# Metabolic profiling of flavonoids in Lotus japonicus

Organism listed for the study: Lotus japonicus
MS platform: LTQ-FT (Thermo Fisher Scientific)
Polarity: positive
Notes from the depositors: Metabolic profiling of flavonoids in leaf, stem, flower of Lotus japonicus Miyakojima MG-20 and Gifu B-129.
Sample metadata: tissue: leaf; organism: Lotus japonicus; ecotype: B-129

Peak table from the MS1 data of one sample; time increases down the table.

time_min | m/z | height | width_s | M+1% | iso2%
28.95 | 235.1806 | 4.0e4 | 30 | 19 | -
28.95 | 389.5971 | 3.2e4 | 33 | 66 | -
28.99 | 409.1836 | 4.4e4 | 12 | - | -
29.03 | 404.2283 | 7.2e4 | 14 | 21 | -
29.03 | 266.2326 | 4.7e4 | 16 | 19 | -
29.07 | 757.2189 | 7.7e6 | 21 | 36 | 9
29.07 | 378.6099 | 7.7e5 | 21 | 30 | -
29.07 | 433.1133 | 3.8e5 | 25 | 23 | 3
29.07 | 378.6060 | 3.7e5 | 21 | 62 | -
29.07 | 595.1664 | 3.4e5 | 18 | 30 | 5
29.07 | 758.2036 | 3.1e5 | 21 | - | -
29.07 | 776.1929 | 2.1e5 | 28 | 67 | -
29.07 | 252.4088 | 1.7e5 | 18 | 33 | -
29.07 | 252.4056 | 1.7e5 | 18 | 26 | -
29.07 | 252.4070 | 1.6e5 | 21 | 37 | -
29.07 | 379.1080 | 1.1e5 | 21 | 43 | -
29.07 | 1154.2994 | 8.9e4 | 28 | 116 | -
29.07 | 433.1070 | 5.6e4 | 16 | 26 | -
29.07 | 1081.3256 | 4.1e4 | 16 | 61 | -
29.07 | 252.7397 | 3.5e4 | 21 | 27 | -
29.10 | 919.2724 | 7.5e4 | 14 | 50 | -
29.10 | 1365.4939 | 4.6e4 | 23 | 78 | 39
29.18 | 422.1959 | 4.5e4 | 16 | - | -
29.22 | 271.1880 | 4.6e4 | 30 | - | -
29.26 | 376.0383 | 1.3e5 | 44 | - | -
29.30 | 815.2252 | 3.3e4 | 17 | 45 | -
29.34 | 271.1880 | 5.1e4 | 26 | - | -
29.38 | 743.2035 | 1.7e5 | 17 | 32 | 9
29.38 | 765.1855 | 3.8e4 | 17 | - | -
29.49 | 1118.7238 | 1.4e5 | 610 | - | -
29.49 | 266.2326 | 5.6e4 | 36 | - | -
29.53 | 413.2148 | 1.5e5 | 14 | 18 | -
29.53 | 803.4404 | 5.7e4 | 11 | - | -
29.58 | 578.1848 | 4.3e4 | 17 | 27 | -
29.62 | 573.2295 | 1.1e5 | 29 | 26 | -
29.68 | 886.2620 | 7.4e5 | 15 | 45 | 13
29.68 | 908.2439 | 6.2e5 | 18 | 40 | 11
29.68 | 443.1317 | 6.5e4 | 15 | 45 | -
29.68 | 454.1226 | 5.4e4 | 18 | 37 | -
29.68 | 454.1559 | 4.1e4 | 15 | - | -
29.68 | 903.2888 | 3.7e4 | 12 | 86 | -
29.74 | 714.8823 | 1.3e5 | 12 | - | -
29.74 | 1082.6082 | 1.0e5 | 18 | 142 | -
29.74 | 714.6314 | 9.6e4 | 12 | 129 | -
29.74 | 928.0939 | 8.5e4 | 18 | - | -
29.74 | 1299.1294 | 8.1e4 | 18 | - | -
29.74 | 928.6659 | 8.0e4 | 15 | - | -
29.74 | 572.1072 | 7.0e4 | 12 | - | -
29.74 | 928.8088 | 6.4e4 | 15 | - | -
29.74 | 1299.3290 | 6.4e4 | 18 | - | -
29.74 | 1082.4411 | 6.1e4 | 18 | 226 | -
29.74 | 249.2061 | 6.0e4 | 61 | - | -
29.74 | 928.9522 | 5.9e4 | 15 | - | -
29.74 | 715.3838 | 5.0e4 | 12 | - | -
29.74 | 1139.6530 | 5.0e4 | 290 | - | -
29.74 | 1298.9286 | 4.2e4 | 18 | 115 | -
29.74 | 942.6716 | 3.7e4 | 12 | - | -
29.74 | 572.3081 | 3.6e4 | 9 | - | -
29.74 | 1099.4504 | 3.5e4 | 9 | 148 | -
29.74 | 1319.5392 | 3.5e4 | 9 | - | -
29.74 | 952.5060 | 3.5e4 | 18 | 164 | -
29.78 | 928.5228 | 1.6e5 | 18 | - | -
29.78 | 928.3797 | 1.4e5 | 15 | - | -
29.78 | 928.2366 | 1.2e5 | 15 | - | -
29.78 | 1299.5293 | 7.9e4 | 18 | - | -
29.78 | 942.8148 | 5.9e4 | 18 | - | -
29.78 | 942.9580 | 5.2e4 | 15 | - | -
29.78 | 1299.7293 | 4.8e4 | 18 | - | -
29.78 | 943.1005 | 4.2e4 | 15 | - | -
29.78 | 942.5294 | 4.1e4 | 9 | - | -
29.82 | 1092.2798 | 3.7e4 | 15 | - | -
29.82 | 936.5262 | 3.6e4 | 17 | - | -
29.82 | 936.8120 | 3.4e4 | 15 | - | -
29.92 | 266.2326 | 5.5e4 | 40 | - | -
29.92 | 1140.6561 | 3.2e4 | 303 | - | -
29.96 | 603.2402 | 3.6e4 | 35 | 27 | -
30.05 | 829.2405 | 2.6e5 | 20 | 42 | 10
30.05 | 851.2223 | 1.4e5 | 17 | 34 | -
30.05 | 873.2665 | 4.4e4 | 20 | 31 | -
30.11 | 271.1880 | 4.9e4 | 38 | - | -
30.16 | 870.3033 | 3.9e5 | 16 | 45 | 13
30.16 | 435.1522 | 3.4e4 | 9 | - | -
30.16 | 235.1805 | 3.3e4 | 32 | - | -
30.25 | 376.0382 | 1.2e5 | 37 | - | -
30.31 | 557.1982 | 1.2e5 | 34 | 24 | -
30.31 | 838.3849 | 3.9e4 | 17 | - | -
30.36 | 562.1536 | 5.0e4 | 37 | - | -
30.44 | 249.2060 | 6.2e4 | 31 | 16 | -
30.48 | 843.2564 | 1.3e5 | 18 | 34 | 11
30.48 | 865.2386 | 8.5e4 | 18 | 39 | -
30.55 | 843.2207 | 4.3e4 | 26 | 40 | -
30.61 | 271.1880 | 5.0e4 | 69 | 19 | -
30.61 | 884.2828 | 3.2e4 | 20 | 59 | -
30.75 | 873.2666 | 2.0e5 | 19 | 46 | 10
30.75 | 895.2485 | 9.9e4 | 19 | 53 | -
30.85 | 682.3622 | 1.1e5 | 21 | - | -
30.85 | 795.7540 | 8.7e4 | 29 | 84 | -
30.85 | 954.5025 | 3.9e4 | 17 | - | -
30.85 | 682.6485 | 3.2e4 | 21 | - | -
30.94 | 795.5868 | 8.8e4 | 21 | 117 | -
30.94 | 682.0755 | 7.3e4 | 19 | - | -
30.94 | 681.9325 | 3.4e4 | 15 | - | -
30.94 | 596.9420 | 3.2e4 | 15 | - | -
30.98 | 682.2189 | 1.1e5 | 21 | - | -
30.98 | 682.5054 | 5.5e4 | 24 | - | -
30.98 | 954.9036 | 4.6e4 | 21 | - | -
30.98 | 795.4198 | 3.5e4 | 15 | 71 | -
31.02 | 727.2086 | 2.0e6 | 16 | 35 | 8
31.02 | 749.1907 | 3.1e5 | 20 | 37 | 8
31.02 | 595.1663 | 2.0e5 | 18 | 29 | 3
31.02 | 363.6048 | 1.7e5 | 13 | 32 | -
31.02 | 433.1133 | 1.1e5 | 20 | 24 | -
31.02 | 1475.3932 | 1.0e5 | 13 | 69 | 27
31.02 | 363.6010 | 8.4e4 | 16 | 66 | -
31.02 | 746.1823 | 5.4e4 | 10 | - | -
31.02 | 242.4052 | 4.5e4 | 13 | 30 | -
31.02 | 852.2492 | 4.1e4 | 13 | - | -
31.02 | 954.7032 | 3.9e4 | 24 | - | -
31.02 | 242.4036 | 3.8e4 | 13 | 36 | -
31.02 | 242.4022 | 3.4e4 | 13 | 35 | -
31.02 | 710.3759 | 3.2e4 | 13 | 75 | -
31.06 | 710.2083 | 5.7e4 | 13 | 43 | -
31.06 | 843.2325 | 5.0e4 | 16 | 37 | -
31.06 | 727.1782 | 3.9e4 | 16 | 33 | -
31.06 | 852.0486 | 3.9e4 | 16 | - | -
31.10 | 843.2560 | 3.9e5 | 16 | 41 | 12
31.10 | 865.2380 | 2.1e5 | 16 | 39 | 10
31.10 | 266.2329 | 4.8e4 | 21 | - | -
31.10 | 421.6286 | 3.4e4 | 16 | 39 | -
31.20 | 406.2438 | 5.7e4 | 17 | 28 | -
31.20 | 411.1993 | 3.7e4 | 17 | - | -
31.31 | 741.2246 | 1.2e5 | 13 | 35 | -
31.41 | 266.2326 | 5.6e4 | 77 | - | -
31.48 | 376.0383 | 1.3e5 | 72 | - | -
31.56 | 843.2562 | 2.9e5 | 20 | 39 | 11
31.56 | 865.2385 | 1.8e5 | 19 | 41 | -
31.62 | 670.2925 | 3.2e4 | 19 | 35 | -
31.68 | 557.1983 | 5.1e4 | 21 | 26 | -
31.73 | 863.2227 | 1.4e5 | 18 | 38 | -
31.73 | 376.0383 | 1.3e5 | 44 | - | -
31.73 | 841.2408 | 1.2e5 | 23 | 38 | -
31.73 | 727.2089 | 9.0e4 | 23 | - | -
31.73 | 573.2296 | 5.6e4 | 26 | 30 | -
31.79 | 494.2614 | 5.2e4 | 14 | - | -
31.92 | 266.2325 | 5.4e4 | 23 | - | -
32.00 | 799.2299 | 2.1e5 | 15 | 35 | -
32.00 | 821.2118 | 1.2e5 | 15 | 38 | -
32.00 | 249.2060 | 5.7e4 | 82 | 15 | -
32.00 | 271.1880 | 5.4e4 | 76 | 17 | -
32.00 | 774.2377 | 4.4e4 | 19 | 78 | -
32.00 | 774.4054 | 3.5e4 | 26 | 84 | -
32.17 | 235.1805 | 3.2e4 | 120 | 26 | -
32.29 | 842.2359 | 1.4e5 | 19 | 37 | -
32.29 | 864.2182 | 4.1e4 | 19 | 30 | -
32.42 | 1035.3002 | 4.2e4 | 19 | 55 | -
32.42 | 659.3255 | 3.9e4 | 15 | - | -
32.49 | 896.2831 | 3.2e4 | 26 | 40 | -
32.55 | 827.0797 | 4.0e4 | 11 | 106 | -
32.55 | 827.2472 | 3.6e4 | 23 | - | -
32.61 | 918.2649 | 3.7e4 | 23 | 45 | -
32.61 | 709.3561 | 3.2e4 | 23 | - | -
32.74 | 798.9277 | 4.6e4 | 15 | - | -
32.74 | 799.1792 | 3.2e4 | 15 | - | -
32.80 | 266.2326 | 6.0e4 | 49 | - | -
32.80 | 249.2061 | 5.6e4 | 49 | - | -
32.80 | 857.2722 | 4.5e4 | 23 | 40 | -
32.93 | 610.2137 | 3.9e4 | 23 | 26 | -
32.99 | 235.1805 | 3.2e4 | 45 | - | -
33.12 | 617.1481 | 1.7e5 | 20 | 27 | -
33.15 | 595.1661 | 7.2e5 | 17 | 29 | 5
33.15 | 1211.3067 | 1.1e5 | 13 | 65 | 22
33.15 | 297.5834 | 5.6e4 | 13 | - | -
33.19 | 271.1880 | 5.6e4 | 56 | 12 | -
33.24 | 870.0970 | 4.0e4 | 15 | - | -
33.37 | 380.0324 | 3.8e4 | 67 | - | -
33.37 | 786.2828 | 3.3e4 | 16 | - | -
33.41 | 376.0383 | 1.3e5 | 92 | - | -
33.54 | 266.2326 | 5.9e4 | 136 | - | -
33.67 | 798.7889 | 5.2e4 | 32 | 39 | -
33.73 | 825.5984 | 9.4e4 | 26 | - | -
33.73 | 825.3976 | 9.3e4 | 26 | 16 | -
33.73 | 825.9994 | 5.8e4 | 21 | - | -
33.73 | 741.2249 | 3.9e4 | 13 | - | -
33.73 | 825.1975 | 3.7e4 | 27 | - | -
33.73 | 869.2716 | 3.5e4 | 31 | - | -
33.73 | 1031.7466 | 3.4e4 | 34 | - | -
33.79 | 799.1900 | 8.0e4 | 35 | - | -
33.79 | 825.7989 | 7.5e4 | 29 | - | -
33.79 | 271.1879 | 4.9e4 | 21 | - | -
33.79 | 799.5910 | 4.5e4 | 35 | - | -
33.79 | 998.4844 | 3.8e4 | 33 | 117 | -
33.85 | 798.9892 | 8.4e4 | 32 | - | -
33.85 | 799.3905 | 6.7e4 | 35 | - | -
33.85 | 772.7811 | 5.5e4 | 34 | - | -
33.85 | 665.9922 | 3.7e4 | 32 | 75 | -
33.89 | 614.1398 | 8.1e4 | 17 | 48 | -
33.89 | 618.1515 | 6.7e4 | 24 | 15 | -
33.92 | 595.1660 | 3.6e6 | 19 | 30 | 5
33.92 | 1211.3071 | 5.3e5 | 19 | 59 | 21
33.92 | 297.5833 | 3.2e5 | 17 | 26 | -
33.92 | 297.5808 | 1.5e5 | 19 | 54 | -
33.92 | 911.2193 | 1.2e5 | 17 | 99 | -
33.92 | 770.3382 | 9.3e4 | 34 | 38 | -
33.92 | 1208.2979 | 6.6e4 | 14 | 124 | -
33.92 | 605.6548 | 4.7e4 | 22 | 56 | -
33.92 | 1203.4393 | 4.5e4 | 24 | 53 | -
33.92 | 298.0827 | 4.4e4 | 17 | - | -
33.92 | 235.1805 | 3.3e4 | 14 | - | -
33.96 | 271.1881 | 6.0e4 | 67 | - | -
33.96 | 433.1132 | 4.4e4 | 19 | - | -
33.96 | 1243.2446 | 3.6e4 | 14 | 50 | -
33.96 | 746.1721 | 3.2e4 | 32 | - | -
34.00 | 617.1481 | 2.3e5 | 27 | - | -
34.00 | 813.2455 | 7.6e4 | 16 | 44 | -
34.00 | 772.9817 | 5.8e4 | 37 | - | -
34.04 | 772.5805 | 6.1e4 | 32 | - | -
34.04 | 965.7238 | 3.4e4 | 25 | - | -
34.04 | 772.3797 | 3.3e4 | 16 | 46 | -
34.04 | 773.1822 | 3.3e4 | 25 | - | -
34.08 | 380.0324 | 4.1e4 | 38 | - | -
34.23 | 610.2135 | 3.5e4 | 26 | 27 | -
34.28 | 249.2060 | 6.5e4 | 86 | - | -
34.41 | 376.0383 | 1.4e5 | 40 | 17 | -
34.41 | 380.0323 | 3.9e4 | 19 | - | -
34.46 | 249.2060 | 5.9e4 | 43 | - | -
34.46 | 295.0925 | 3.8e4 | 19 | - | -
34.50 | 459.2196 | 4.5e4 | 19 | - | -
34.57 | 741.2243 | 1.9e5 | 16 | 35 | 11
34.63 | 494.2600 | 2.0e5 | 18 | 25 | -
34.63 | 459.2228 | 1.7e5 | 12 | 22 | -
34.63 | 499.2153 | 1.4e5 | 16 | 25 | -
34.68 | 933.2666 | 1.3e5 | 17 | 46 | -
34.68 | 955.2482 | 3.5e4 | 17 | 70 | -
34.73 | 1151.2864 | 4.4e4 | 10 | 51 | -
34.77 | 565.1556 | 3.5e5 | 16 | 29 | 4
34.77 | 587.1377 | 5.2e4 | 16 | 24 | -
34.77 | 674.4477 | 4.0e4 | 16 | 82 | -
34.77 | 796.1910 | 3.5e4 | 16 | - | -
34.77 | 810.9971 | 3.2e4 | 17 | - | -
34.81 | 1011.1686 | 7.3e4 | 11 | - | -
34.81 | 866.8592 | 6.8e4 | 16 | - | -
34.81 | 867.0025 | 6.1e4 | 16 | - | -
34.81 | 867.1458 | 5.6e4 | 20 | - | -
34.81 | 1011.5023 | 5.0e4 | 16 | - | -
34.81 | 758.8786 | 4.9e4 | 17 | - | -
34.81 | 674.5592 | 3.3e4 | 17 | - | -
34.81 | 758.5021 | 3.2e4 | 23 | 83 | -
34.86 | 758.6279 | 6.8e4 | 13 | 49 | -
34.86 | 867.2891 | 5.8e4 | 16 | - | -
34.86 | 758.7533 | 4.5e4 | 20 | - | -
34.86 | 866.7161 | 4.1e4 | 13 | - | -
34.90 | 896.2022 | 1.1e5 | 18 | 46 | 24
35.01 | 549.2551 | 6.4e4 | 14 | 17 | -
35.01 | 786.3038 | 3.3e4 | 21 | - | -
35.08 | 235.1805 | 3.4e4 | 76 | 25 | -
35.08 | 556.2608 | 3.4e4 | 15 | - | -
35.08 | 521.2235 | 3.4e4 | 15 | - | -
35.08 | 571.2369 | 3.4e4 | 21 | - | -
35.14 | 380.0324 | 4.1e4 | 38 | - | -
35.14 | 566.2814 | 3.9e4 | 15 | - | -
35.20 | 741.2248 | 2.7e5 | 18 | 36 | -
35.20 | 763.2066 | 7.8e4 | 18 | 46 | -
35.20 | 741.2059 | 3.6e4 | 15 | 39 | -
35.20 | 655.1992 | 3.2e4 | 18 | - | -
35.26 | 297.0970 | 2.4e5 | 18 | 16 | -
35.26 | 617.1453 | 4.2e4 | 30 | 35 | -
35.32 | 612.1607 | 1.5e5 | 26 | 62 | -
35.32 | 927.2246 | 9.4e4 | 26 | 37 | 12
35.32 | 565.1560 | 6.9e4 | 18 | - | -
35.38 | 615.1693 | 7.2e4 | 30 | 36 | -
35.38 | 647.1070 | 5.8e4 | 22 | 22 | -
35.38 | 464.1156 | 5.1e4 | 26 | 45 | -
35.38 | 319.0790 | 4.9e4 | 22 | - | -
35.38 | 637.1514 | 4.5e4 | 26 | 33 | -
35.38 | 314.1236 | 4.0e4 | 15 | - | -
35.44 | 811.4189 | 8.7e4 | 932 | - | -
35.51 | 266.2326 | 5.2e4 | 26 | - | -
35.51 | 599.1980 | 5.1e4 | 15 | - | -
35.57 | 1163.9012 | 5.0e4 | 34 | - | -
35.63 | 681.1672 | 1.3e5 | 19 | 36 | 8
35.63 | 610.2138 | 8.0e4 | 27 | 34 | -
35.63 | 645.1800 | 6.4e4 | 23 | 33 | -
35.63 | 503.1917 | 6.3e4 | 15 | 35 | -
35.63 | 538.2289 | 4.9e4 | 15 | - | -
35.63 | 703.1494 | 4.3e4 | 15 | - | -
35.63 | 575.1766 | 3.8e4 | 23 | - | -
35.70 | 640.2246 | 1.1e5 | 27 | 29 | -
35.70 | 271.1880 | 5.4e4 | 60 | - | -
35.70 | 605.1873 | 5.3e4 | 23 | 31 | -
35.70 | 1163.2341 | 4.1e4 | 53 | 157 | -
35.83 | 997.4874 | 3.3e4 | 38 | - | -
36.01 | 827.2619 | 1.5e5 | 22 | 34 | -
36.01 | 249.2061 | 5.9e4 | 95 | - | -
36.01 | 266.2325 | 5.7e4 | 23 | 15 | -
36.01 | 849.2439 | 5.3e4 | 22 | 47 | -
36.01 | 321.1083 | 4.1e4 | 15 | - | -
36.32 | 492.2443 | 6.2e4 | 22 | - | -
36.39 | 327.1076 | 2.0e5 | 19 | - | -
36.39 | 314.1235 | 8.3e4 | 22 | - | -
36.39 | 645.1799 | 7.2e4 | 19 | 28 | -
36.39 | 497.1999 | 5.6e4 | 22 | - | -
36.39 | 839.4903 | 4.0e4 | 30 | - | -
36.39 | 675.1904 | 3.8e4 | 15 | - | -
36.39 | 839.3910 | 3.6e4 | 19 | - | -
36.45 | 609.2813 | 4.8e5 | 160 | 34 | 6
36.45 | 810.9173 | 1.8e5 | 449 | 17 | -
36.45 | 642.1714 | 8.7e4 | 15 | 81 | -
36.45 | 609.2685 | 6.4e4 | 109 | 28 | -
36.45 | 249.2060 | 6.3e4 | 21 | - | -
36.45 | 266.2326 | 6.0e4 | 24 | 21 | -
36.45 | 677.1176 | 4.0e4 | 19 | - | -
36.45 | 479.1207 | 3.9e4 | 19 | - | -
36.45 | 304.6410 | 3.7e4 | 109 | 41 | -
36.45 | 647.1559 | 3.5e4 | 19 | - | -
36.45 | 235.1804 | 3.3e4 | 15 | - | -
36.52 | 319.0790 | 1.5e5 | 18 | 11 | -
36.52 | 627.1660 | 7.7e4 | 15 | 54 | -
36.52 | 615.1692 | 6.2e4 | 22 | 25 | -
36.52 | 647.1068 | 4.7e4 | 15 | - | -
36.52 | 464.1157 | 3.9e4 | 15 | - | -
36.52 | 631.1341 | 3.9e4 | 18 | - | -
36.52 | 957.2348 | 3.8e4 | 22 | - | -
36.57 | 297.0970 | 1.8e5 | 13 | 18 | -
36.67 | 1325.3759 | 3.5e4 | 22 | - | -
36.71 | 376.0383 | 2.2e5 | 142 | 16 | 99
36.71 | 380.0324 | 5.7e4 | 164 | - | -
36.71 | 235.1805 | 4.4e4 | 17 | - | -
36.71 | 362.6171 | 3.8e4 | 13 | 49 | -
36.74 | 579.1710 | 8.2e6 | 28 | 29 | 4
36.74 | 433.1132 | 4.6e5 | 28 | 24 | -
36.74 | 289.5833 | 3.9e5 | 28 | 48 | -
36.74 | 871.2874 | 1.6e5 | 18 | 43 | -
36.74 | 290.0853 | 9.3e4 | 28 | 21 | -
36.74 | 433.1071 | 7.5e4 | 25 | 25 | -
36.74 | 725.2116 | 6.7e4 | 20 | 38 | -
36.74 | 1017.3455 | 6.1e4 | 18 | 48 | -
36.74 | 266.2325 | 5.1e4 | 9 | - | -
36.78 | 289.5857 | 8.6e5 | 28 | 22 | -
36.78 | 725.2293 | 6.5e5 | 22 | 36 | 10
36.78 | 580.1643 | 2.7e5 | 28 | - | -
36.78 | 362.6152 | 4.8e4 | 20 | 39 | -
36.82 | 579.1911 | 4.9e4 | 26 | - | -
36.82 | 216.5570 | 3.2e4 | 18 | 24 | -
36.86 | 249.2061 | 6.7e4 | 16 | - | -
36.86 | 1465.8935 | 5.6e4 | 23 | 97 | -
36.86 | 1177.8138 | 4.2e4 | 18 | - | -
36.89 | 235.1805 | 4.8e4 | 18 | - | -
36.93 | 1179.3178 | 4.0e5 | 35 | 64 | 23
36.97 | 271.1881 | 6.4e4 | 64 | 16 | -
36.97 | 1157.3357 | 5.2e4 | 29 | - | -
36.97 | 589.6601 | 3.4e4 | 33 | 69 | -
37.01 | 887.2268 | 1.1e5 | 20 | 88 | -
37.01 | 1176.3092 | 8.4e4 | 23 | 118 | -
37.01 | 618.6582 | 4.0e4 | 18 | 63 | -
37.01 | 1465.3914 | 3.3e4 | 29 | - | -
37.04 | 601.1533 | 1.2e5 | 37 | 30 | -
37.16 | 249.2061 | 6.3e4 | 26 | - | -
37.16 | 1015.3237 | 4.2e4 | 12 | 46 | -
37.16 | 800.2613 | 3.7e4 | 17 | 44 | -
37.37 | 344.1333 | 3.2e4 | 13 | - | -
37.44 | 756.2721 | 1.6e5 | 17 | 40 | -
37.44 | 721.2349 | 1.3e5 | 17 | 44 | -
37.44 | 761.2275 | 8.0e4 | 17 | 48 | -
37.44 | 605.1872 | 4.0e4 | 17 | 39 | -
37.50 | 640.2244 | 7.6e4 | 22 | 29 | -
37.50 | 645.1798 | 4.6e4 | 22 | - | -
37.70 | 327.1076 | 1.6e5 | 21 | 17 | -
37.70 | 349.0896 | 5.4e4 | 27 | 14 | -
37.70 | 691.1552 | 3.9e4 | 22 | 31 | -
37.74 | 841.2767 | 3.9e6 | 17 | 42 | 12
37.74 | 863.2587 | 9.0e5 | 17 | 41 | 11
37.74 | 420.6389 | 3.6e5 | 17 | 38 | -
37.74 | 420.6340 | 1.7e5 | 17 | 40 | -
37.74 | 433.1133 | 1.5e5 | 17 | 21 | -
37.74 | 863.2344 | 1.2e5 | 17 | 40 | 9
37.74 | 431.6298 | 8.3e4 | 17 | 36 | -
37.74 | 280.4287 | 8.0e4 | 17 | 39 | -
37.74 | 280.4266 | 7.5e4 | 17 | 42 | -
37.74 | 280.4246 | 7.0e4 | 17 | 42 | -
37.74 | 1205.3247 | 4.8e4 | 13 | - | -
37.74 | 431.6250 | 4.0e4 | 17 | 74 | -
37.74 | 766.2162 | 4.0e4 | 14 | 51 | -
37.78 | 860.2506 | 5.2e4 | 13 | 114 | -
37.86 | 1101.6971 | 3.5e5 | 1870 | 71 | -
38.00 | 266.2327 | 5.7e4 | 126 | 19 | -
38.06 | 235.1805 | 3.4e4 | 26 | 23 | -
38.12 | 271.1881 | 5.8e4 | 45 | - | -
38.42 | 528.2657 | 4.6e4 | 15 | - | -
38.42 | 533.2210 | 4.6e4 | 19 | - | -
38.48 | 930.4852 | 4.0e4 | 15 | - | -
38.48 | 673.3414 | 3.6e4 | 15 | - | -
38.67 | 884.2827 | 1.7e5 | 19 | 42 | -
38.67 | 906.2654 | 3.8e4 | 15 | 64 | -
38.74 | 271.1880 | 6.4e4 | 58 | - | -
38.80 | 667.2979 | 2.6e5 | 20 | 35 | -
38.80 | 380.0323 | 4.6e4 | 43 | - | -
38.87 | 376.0383 | 1.5e5 | 110 | - | -
38.87 | 689.2798 | 1.1e5 | 16 | 34 | -
38.91 | 589.1920 | 2.4e5 | 20 | 29 | 5
38.91 | 624.2291 | 2.3e5 | 20 | 33 | 5
